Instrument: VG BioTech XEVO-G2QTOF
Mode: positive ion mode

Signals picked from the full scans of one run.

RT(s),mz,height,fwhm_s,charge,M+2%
7,97.967,9.1e1,8,-,-
12,97.970,1.1e2,5,-,-
12,141.958,6.1e1,7,-,-
27,97.970,8.2e1,3,-,-
28,141.960,6.4e1,3,-,-
34,141.953,3.7e1,3,-,-
35,97.967,9.4e1,3,-,-
54,84.043,1.9e2,5,-,-
76,142.118,1.2e2,2,-,-
96,146.084,4.0e1,6,-,-
97,188.091,9.7e1,5,-,-
97,142.085,6.8e1,4,-,-
109,121.064,3.0e3,5,-,-
109,103.054,1.4e2,5,-,-
110,138.090,1.2e2,3,-,-
124,91.054,2.9e2,3,-,-
124,152.075,1.2e2,2,-,-
136,120.080,4.1e2,5,-,-
161,177.053,9.0e2,5,-,-
161,145.028,5.1e2,5,-,-
161,117.035,2.5e2,4,-,-
161,89.107,1.3e2,4,-,-
167,146.057,4.4e2,5,-,-
169,105.070,1.0e3,5,-,-
169,136.084,3.6e2,4,-,-
214,627.293,2.0e2,2,-,-
226,295.104,3.8e1,7,-,-
235,303.050,4.1e3,3,-,-
235,127.053,3.5e1,4,-,-
236,229.053,2.2e2,4,-,-
237,165.020,8.3e1,4,-,-
251,289.068,6.9e1,6,-,-
252,287.054,3.7e3,6,1,-
253,165.022,9.1e1,3,-,-
259,406.202,1.1e2,4,-,-
259,122.025,8.5e1,5,-,-
261,608.298,1.4e2,3,-,-
267,107.082,6.9e1,7,-,-
273,147.118,4.5e1,10,-,-
275,607.281,1.8e3,4,-,-
276,422.204,3.9e2,8,-,-
276,281.154,1.2e2,5,-,-
276,109.099,2.5e1,8,-,-
276,283.168,1.7e3,6,-,-
276,265.160,1.4e3,5,-,-
276,171.080,1.1e3,6,-,-
276,169.085,1.0e3,5,-,-
276,173.096,5.4e2,5,-,-
276,123.080,5.1e2,5,-,-
276,573.272,4.3e2,5,-,-
276,211.113,3.3e2,3,-,-
276,125.097,3.2e2,3,-,-
276,223.117,1.9e2,4,-,-
276,574.264,1.6e2,6,-,-
276,149.094,1.3e2,5,-,-
277,590.280,7.9e3,6,-,-
277,592.289,1.4e3,7,-,-
279,572.261,4.3e2,6,-,-
279,122.027,9.8e1,5,-,-
279,555.284,6.8e1,5,-,-
292,137.100,3.7e1,7,-,-
292,109.101,6.7e2,4,-,-
292,135.116,6.1e2,4,-,-
292,119.086,2.0e2,8,-,-
292,121.099,6.2e1,7,-,-
295,151.110,5.3e1,8,-,-
297,327.231,7.3e1,5,-,-
299,122.027,3.4e2,4,-,-
299,197.131,6.4e1,4,-,-
300,309.217,1.2e2,4,-,-
303,404.188,6.0e2,6,-,-
304,592.295,1.1e3,2,-,-
321,107.088,5.5e1,5,-,-
322,467.250,1.6e2,7,-,-
323,583.225,7.2e2,7,1,-
323,125.096,1.8e2,9,-,-
323,450.230,4.6e1,6,-,-
327,169.085,1.4e3,10,-,-
327,485.253,4.9e2,7,-,-
327,547.202,9.8e1,7,-,-
330,123.080,3.7e2,10,-,-
333,125.091,1.5e2,8,-,-
343,251.181,1.4e2,4,-,-
344,155.084,1.4e2,5,-,-
344,159.114,1.3e2,5,-,-
344,209.131,6.0e1,3,-,-
348,107.085,7.7e1,11,-,-
351,123.081,2.2e2,7,-,-
361,169.085,5.0e2,5,-,-
362,485.253,3.8e2,4,1,-
362,123.081,1.4e2,5,-,-
376,237.158,3.1e1,3,-,-
402,423.295,4.9e2,5,-,-
403,405.280,1.7e2,5,-,-
403,689.352,1.1e2,4,-,-
403,689.371,1.2e2,5,-,-
404,424.291,2.0e2,4,-,-
407,265.157,6.3e1,3,-,-
415,469.258,1.4e3,2,-,-
415,171.083,2.2e2,3,-,-
415,183.120,3.5e1,8,-,-
416,265.163,1.5e2,4,-,-
416,415.216,6.2e1,4,-,-
476,267.174,8.3e1,3,-,-
521,267.175,1.8e2,2,-,-
546,337.271,3.4e2,2,-,-
604,657.222,2.7e2,3,-,-
663,609.274,5.0e3,4,-,-
663,612.278,4.5e1,6,-,-
667,531.223,1.4e2,7,-,-
669,592.259,2.0e2,8,-,-
684,608.294,1.1e4,3,-,-
684,607.292,9.6e3,3,-,-
684,548.273,1.9e3,3,-,-
685,610.303,5.8e2,3,-,-
685,431.187,1.2e2,3,-,-
685,433.241,8.8e1,4,-,-
701,142.121,2.7e2,4,-,-
706,103.955,9.6e1,5,-,-
720,149.930,2.6e2,9,-,-
729,108.902,4.1e1,8,-,-
805,97.965,7.3e1,5,-,-
815,97.969,1.7e2,4,-,-
819,97.966,1.3e2,5,-,-
819,141.958,9.5e1,5,-,-
821,97.969,2.3e2,2,-,-
821,141.953,9.6e1,2,-,-
821,98.965,3.7e1,3,-,-
823,97.966,1.2e2,5,-,-
824,141.962,3.9e1,3,-,-
828,141.959,9.6e1,5,-,-
836,97.967,1.3e2,9,-,-
840,141.957,1.6e2,2,-,-
841,97.968,1.7e2,5,-,-
846,97.971,8.2e1,4,-,-
846,97.968,9.3e1,9,-,-
847,141.956,1.4e2,2,-,-
855,97.969,7.7e1,3,-,-
859,97.969,1.0e2,2,-,-
862,141.956,6.7e1,3,-,-
870,97.969,1.3e2,1,-,-
870,141.962,6.3e1,4,-,-
874,141.956,1.0e2,4,-,-
875,97.967,1.4e2,2,-,-
888,97.966,7.2e1,1,-,-
889,141.960,8.9e1,4,-,-
893,97.970,1.3e2,2,-,-
894,97.967,1.0e2,2,-,-
895,97.972,3.9e1,2,-,-
